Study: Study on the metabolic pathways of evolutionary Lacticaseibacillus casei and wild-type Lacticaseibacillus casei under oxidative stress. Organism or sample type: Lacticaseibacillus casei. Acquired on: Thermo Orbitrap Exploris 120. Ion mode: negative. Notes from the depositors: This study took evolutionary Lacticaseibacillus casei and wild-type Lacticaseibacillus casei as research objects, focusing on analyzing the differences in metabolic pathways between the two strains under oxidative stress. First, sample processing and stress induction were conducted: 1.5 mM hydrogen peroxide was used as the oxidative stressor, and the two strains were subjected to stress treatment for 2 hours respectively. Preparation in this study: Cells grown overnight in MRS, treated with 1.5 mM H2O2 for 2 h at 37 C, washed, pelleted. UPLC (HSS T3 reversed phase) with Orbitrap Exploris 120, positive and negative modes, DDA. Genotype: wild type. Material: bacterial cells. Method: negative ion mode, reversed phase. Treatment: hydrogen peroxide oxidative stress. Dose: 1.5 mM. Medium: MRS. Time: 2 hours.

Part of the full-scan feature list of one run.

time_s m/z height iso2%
140 296.1253 6.3e5 -
140 284.1618 4.9e5 -
141 113.0244 1.1e6 -
141 190.9285 2.1e6 -
141 467.1903 1.0e6 -
142 198.9364 1.4e6 -
142 346.1619 1.9e6 -
142 72.9931 8.2e5 -
142 119.0350 6.9e5 -
143 277.0831 2.4e6 -
143 187.8611 4.9e5 -
143 102.9488 4.6e5 -
143 164.8362 9.9e5 -
143 115.0401 6.3e5 -
143 460.2051 4.4e5 -
144 288.1566 1.0e6 -
144 91.0037 1.1e6 -
144 388.1721 9.9e5 -
145 197.8080 1.5e6 -
145 112.9856 7.1e5 -
145 122.0248 4.1e5 -
146 222.0772 1.5e6 -
146 302.1359 6.6e5 -
146 115.0401 6.5e5 -
146 467.2255 6.1e5 -
146 122.0248 4.2e5 -
146 371.1935 6.0e5 -
146 207.9312 4.6e5 -
147 96.9601 2.0e6 -
147 96.9696 1.5e6 -
147 129.0193 8.5e5 -
148 131.0350 1.1e6 -
148 360.1775 5.9e5 -
148 96.9602 1.9e6 -
148 430.1944 9.0e5 -
148 326.1360 8.7e5 -
148 351.1439 4.9e5 -
148 274.1409 4.5e5 -
148 91.0037 1.2e6 -
148 117.0194 9.1e5 -
148 286.1774 7.2e5 -
148 217.1194 1.4e6 -
148 231.1351 6.0e5 -
149 96.9601 2.1e6 -
149 330.1672 1.4e6 -
149 121.0295 4.9e5 -
149 287.0338 4.3e5 -
149 683.2642 4.5e5 -
150 72.9931 8.1e5 -
150 156.0667 1.2e6 -
150 428.2151 1.1e6 -
150 119.0350 7.2e5 -
150 201.0882 4.7e5 -
150 332.1828 1.3e6 -
150 354.1307 8.4e5 -
151 349.1618 6.9e5 -
151 293.1144 2.6e6 -
151 72.9931 9.3e5 -
151 525.2318 5.8e5 -
151 96.9601 2.0e6 -
151 129.0194 7.9e5 -
153 443.2260 1.3e6 -
153 272.1616 9.0e5 -
153 314.1358 1.1e6 -
153 96.9696 1.4e6 -
153 244.1303 8.9e5 -
154 318.1671 1.7e6 -
154 91.0036 1.1e6 -
154 301.1518 8.5e5 -
154 121.0295 4.6e5 -
155 309.1093 1.6e6 -
155 403.1835 4.2e5 -
155 96.9603 1.6e6 -
155 429.2102 9.7e5 -
155 316.1514 2.0e6 -
155 235.9262 1.2e6 -
156 359.1571 6.0e5 -
156 117.0193 9.6e5 -
156 129.0557 1.4e6 -
156 115.0401 6.4e5 -
156 122.0248 4.5e5 -
157 195.8110 1.2e6 -
157 96.9601 1.8e6 -
157 291.0987 1.7e6 -
157 96.9696 1.5e6 -
157 245.1143 2.6e6 -
157 88.0040 6.9e5 -
157 325.0129 5.0e5 -
157 227.1036 4.9e5 -
157 385.9295 4.7e5 86
157 117.0193 9.2e5 -
158 259.1299 2.0e6 -
158 199.8051 7.9e5 -
158 316.1878 5.8e5 -
158 736.2900 5.0e5 -
158 584.2683 4.4e5 -
158 113.0244 1.0e6 -
160 315.1674 9.3e5 -
160 616.2587 4.6e5 -
161 302.1722 6.4e5 -
161 366.5594 5.6e5 -
161 331.1621 5.6e5 -
161 96.9601 1.6e6 -
161 523.2159 4.1e5 -
161 355.1621 9.1e5 -
161 786.3754 4.8e5 12
161 555.2420 4.1e5 -
162 399.2077 4.5e5 -
162 351.1409 7.9e5 -
162 474.1844 4.5e5 -
162 398.2044 2.2e6 -
162 460.2048 5.7e5 -
163 511.6424 6.5e5 -
163 385.2092 5.7e5 -
163 399.1885 5.5e5 -
163 373.1728 5.0e5 -
163 91.0036 1.2e6 -
164 611.2797 1.8e6 6
164 940.3649 5.5e5 22
164 360.1775 1.8e6 -
165 410.1681 2.2e6 -
165 96.9601 1.3e6 -
165 344.1826 1.1e6 -
165 431.1784 1.0e6 -
165 598.2845 7.4e5 -
165 461.0730 6.0e5 -
165 642.2928 1.1e6 12
166 274.1409 1.2e6 -
166 302.1358 1.5e6 -
166 481.2056 4.6e5 -
166 554.2582 8.4e5 -
166 380.1462 4.8e5 -
166 315.1675 9.1e5 -
167 641.2542 6.3e5 -
167 735.7869 5.0e5 -
167 526.2632 1.1e6 -
167 430.1941 1.0e6 -
167 201.1245 9.3e5 -
167 707.2751 8.9e5 -
167 270.1460 7.5e5 -
167 382.1619 4.6e5 -
168 834.4234 2.5e6 14
168 673.3167 1.5e6 8
168 316.1516 1.3e6 -
168 819.4124 1.2e6 15
168 632.7643 1.0e6 -
168 341.1465 7.8e5 -
168 212.0565 7.1e5 -
168 279.1351 6.3e5 -
168 287.0337 4.1e5 -
169 443.1786 6.7e5 -
169 371.2412 6.6e5 -
169 346.1618 6.5e5 -
169 130.0874 5.0e5 -
169 387.1887 4.2e5 -
169 698.7918 4.3e5 -
169 695.2993 2.2e6 -
169 308.1254 1.5e6 -
169 525.2316 7.1e5 -
169 541.2633 4.2e5 -
169 258.1460 2.3e6 -
169 231.1351 1.3e6 -
169 349.1617 1.2e6 -
169 669.2847 9.9e5 12
169 886.3458 9.1e5 -
169 360.1773 7.9e5 -
169 272.1617 7.0e5 -
169 286.1774 5.2e5 -
169 379.1726 5.1e5 -
169 869.3427 4.9e5 -
169 366.1307 4.2e5 -
170 749.3594 2.1e6 8
170 469.2418 9.4e5 -
170 741.3905 6.1e5 -
170 466.1942 8.6e5 -
170 435.2361 6.5e5 -
170 372.1887 4.9e5 -
170 595.2489 4.4e5 -
170 777.4019 1.8e6 11
170 414.1994 1.2e6 -
170 373.1729 8.1e5 -
170 302.1723 6.8e5 -
170 777.3049 5.7e5 -
170 235.1089 4.2e5 -
171 855.3487 6.9e5 21
171 503.2364 5.2e5 -
171 623.2438 4.8e5 -
171 632.2725 1.1e6 -
171 667.2696 8.7e5 -
171 393.1546 6.9e5 37
171 646.7619 5.2e5 -
171 642.3222 1.2e6 -
171 964.4506 6.9e5 18
171 291.0988 5.5e5 -
171 304.1515 5.0e5 -
171 472.2054 4.4e5 -
171 345.1778 2.5e6 -
171 221.0932 1.6e6 -
171 973.3313 1.6e6 16
171 978.4276 1.3e6 17
171 486.1621 1.1e6 -
171 430.1941 1.0e6 -
171 217.1195 6.5e5 -
171 812.3055 4.9e5 -
171 318.1671 4.6e5 -
171 765.3070 4.5e5 -
172 618.2633 2.8e6 9
172 797.8241 2.4e6 -
172 435.1882 1.3e6 -
172 279.1351 1.3e6 -
172 349.1513 6.4e5 -
172 771.3042 1.7e6 -
172 696.7693 1.2e6 -
172 937.4019 1.0e6 -
172 602.2800 9.7e5 -
172 697.3153 9.5e5 -
172 651.3588 6.6e5 -
172 297.0859 6.1e5 -
172 244.1303 2.6e6 -
172 550.1915 2.0e6 -
172 542.2583 5.4e5 -
172 823.3609 4.2e5 -
173 667.3058 3.2e6 9
173 880.3813 2.0e6 16
173 784.3491 1.3e6 -
173 834.3870 1.2e6 -
173 461.1890 8.3e5 -
173 679.3060 6.3e5 -
173 519.2312 6.2e5 -
173 801.3645 4.8e5 -
173 795.3650 2.6e6 9
173 398.2045 2.0e6 -
173 640.2941 1.5e6 -
173 342.1305 8.5e5 -
173 777.3652 5.6e5 -
173 188.0565 4.9e5 -
173 734.7978 4.3e5 -
173 385.2092 6.4e5 -
173 502.2157 6.3e5 -
173 544.2264 4.7e5 -
173 403.1835 4.2e5 -
173 640.1934 3.1e6 -
173 598.3209 4.2e5 -
174 245.1144 2.7e6 -
174 511.2162 1.9e6 -
174 355.1986 8.6e5 -
174 625.2603 8.2e5 -
174 639.3108 7.5e5 -
174 331.1787 5.0e5 -
174 688.2985 5.2e5 -
174 927.4580 4.8e5 -
174 358.1982 3.2e6 -
174 890.4502 1.2e6 11
174 440.2268 1.1e6 -
174 559.2372 6.7e5 -
174 751.2914 4.7e5 -
175 227.1038 1.4e6 -
175 315.1675 1.3e6 -
175 435.2006 1.0e6 -
175 484.2414 9.0e5 -
175 853.8596 4.1e5 -
175 430.1943 1.3e6 -
175 532.2263 1.0e6 -
175 941.4349 7.0e5 23
175 584.2559 6.2e5 -
175 538.2635 5.2e5 -
175 866.4028 4.7e5 -
175 699.2762 4.6e5 -
175 881.3654 1.3e6 14
175 513.2317 1.3e6 -
175 637.2955 9.5e5 -
175 284.1617 7.5e5 -
175 259.1300 3.4e6 -
175 485.2368 2.9e6 -
175 722.3961 1.9e6 8
175 582.3255 1.8e6 7
175 201.0882 1.3e6 -
175 365.1596 1.2e6 35
175 582.2894 1.1e6 -
175 457.2308 9.4e5 -
175 286.1774 6.0e5 -
175 116.0717 5.7e5 -
175 159.0776 4.4e5 -
176 369.2143 2.7e6 -
176 302.1359 1.8e6 -
176 568.2743 1.4e6 -
176 909.3782 1.4e6 24
176 580.2744 1.3e6 -
176 341.1829 1.3e6 -
176 767.3343 6.0e5 -
176 728.3426 5.3e5 -
176 341.1466 1.3e6 -
176 359.1572 8.0e5 -
176 445.1939 7.5e5 -
176 976.4383 6.8e5 -
176 491.2365 4.5e5 -
176 274.1410 2.4e6 -
176 389.0726 9.8e5 -
176 386.2045 8.8e5 -
176 374.1569 8.6e5 -
176 316.1516 5.9e5 -
177 695.3004 1.1e6 -
177 657.2858 8.9e5 -
177 344.1826 7.8e5 -
177 825.3307 4.4e5 -
177 752.3226 2.2e6 -
177 570.2532 1.2e6 -
177 853.3703 9.6e5 -
177 538.2275 7.1e5 -
177 217.1195 2.0e6 -
177 330.1674 1.0e6 -
177 710.3122 7.8e5 -
177 357.2507 7.4e5 -
177 493.2420 7.0e5 -
177 502.2333 5.7e5 -
177 332.1465 2.0e6 -
177 688.3529 1.0e6 -
177 662.1882 8.4e5 -
177 455.2262 5.8e5 -
177 527.2472 5.2e5 -
177 310.1774 4.7e5 -
178 424.1837 1.5e6 -
178 497.2730 1.4e6 -
178 611.2323 6.6e5 -
178 610.3312 6.4e5 -
178 586.2484 6.0e5 -
178 624.2641 5.8e5 -
178 544.2269 4.9e5 -
178 326.1359 4.9e5 -
178 320.1020 4.5e5 -
178 517.2266 2.4e6 -
178 371.1936 9.8e5 -
178 767.8418 8.2e5 -
178 281.0814 7.4e5 -
178 469.2064 5.4e5 -
178 600.2094 5.3e5 -
178 349.1505 4.2e5 -
178 712.3277 2.8e6 9
178 754.3201 8.1e5 -
178 417.1991 5.6e5 -
178 470.2260 5.4e5 -
178 651.3480 5.2e5 -
178 605.2585 4.5e5 -
178 624.3001 1.2e6 14
178 759.8283 7.7e5 -
178 89.0262 6.7e5 -
178 304.1304 5.5e5 -
179 349.0806 2.4e6 -
179 508.1689 1.9e6 -
179 300.1566 1.4e6 -
179 365.1466 1.2e6 -
179 398.2045 1.1e6 -
179 131.0350 5.7e5 -
179 378.1790 5.2e5 -
179 383.2055 4.5e5 -
179 749.3124 4.4e5 -
179 286.1773 4.3e5 -
179 578.6889 2.0e6 -
179 765.3548 1.5e6 -
179 576.2348 1.1e6 -
179 373.1728 2.1e6 -
179 833.3821 8.7e5 -
179 653.3628 7.2e5 -
179 788.3396 4.8e5 -
180 227.1038 2.7e6 -
180 316.1516 2.0e6 -
180 416.1311 1.6e6 -
180 288.1566 1.3e6 -
180 628.2578 1.1e6 -
180 526.2636 8.0e5 -
180 331.1623 6.3e5 -
180 802.8467 5.8e5 -
180 412.1839 5.3e5 -
180 275.1039 4.7e5 -
180 554.2944 4.4e5 -
180 378.1307 4.3e5 -
180 321.1093 4.2e5 -
180 479.1785 4.1e5 -
180 330.2036 2.1e6 -
180 831.3572 1.0e6 -
180 431.1787 4.9e5 -
180 676.3070 4.2e5 -
180 920.4130 1.8e6 17
180 399.1886 1.6e6 -
180 446.1685 1.2e6 -
180 708.3330 1.1e6 -
180 533.2101 8.3e5 -
180 584.2694 6.8e5 -
180 472.2050 4.9e5 -
180 579.2414 4.8e5 -
180 914.9223 4.5e5 -
180 364.1281 4.4e5 -
181 773.3520 1.8e6 -
181 710.3484 1.6e6 -
181 726.8226 1.4e6 -
181 719.2999 1.2e6 9
181 821.3501 1.2e6 -
181 358.1982 1.1e6 -
181 74.8081 5.5e5 -
181 336.1203 4.4e5 -
